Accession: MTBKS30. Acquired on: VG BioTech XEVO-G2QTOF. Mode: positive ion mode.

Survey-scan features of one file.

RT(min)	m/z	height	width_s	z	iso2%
2.82	186.959	1.7e2	8	-	-
2.82	149.931	1.4e2	4	-	-
2.83	158.082	2.2e2	6	-	-
2.83	213.112	1.8e2	6	-	-
2.83	171.992	1.7e2	7	-	-
2.83	102.012	1.6e2	16	-	-
2.83	129.055	1.5e2	5	-	-
2.84	710.218	2.9e2	6	-	-
2.84	327.105	2.8e2	3	-	-
2.84	343.081	2.7e2	5	-	-
2.84	111.019	2.3e2	9	-	-
2.84	137.059	2.0e2	5	-	-
2.84	294.130	1.7e2	3	-	-
2.85	344.112	5.7e2	3	-	-
2.85	341.086	5.5e2	3	-	-
2.85	343.089	2.3e2	6	-	-
2.85	354.083	2.2e2	2	-	-
2.85	177.050	2.1e2	5	-	-
2.85	139.036	2.0e2	2	-	-
2.85	302.128	1.8e2	3	-	-
2.85	501.139	1.5e2	6	-	-
2.85	726.232	1.3e2	6	-	-
2.86	344.117	4.2e2	6	-	-
2.86	130.009	2.0e2	4	-	-
2.86	191.080	1.7e2	4	-	-
2.86	182.980	1.6e2	9	-	-
2.86	354.101	1.4e2	3	-	-
2.87	169.977	2.8e2	2	-	-
2.87	337.098	1.7e2	6	-	-
2.88	177.054	5.0e2	4	-	-
2.88	195.066	2.4e2	2	-	-
2.88	283.171	1.8e2	5	-	-
2.89	242.138	3.8e2	3	-	-
2.89	487.142	3.6e2	3	-	-
2.91	710.203	4.9e2	7	1	-
2.91	747.168	2.5e2	3	-	-
2.92	85.027	1.5e2	6	-	-
2.93	811.163	4.0e2	5	-	-
2.93	447.103	3.6e2	8	-	-
2.93	800.176	2.0e2	7	-	-
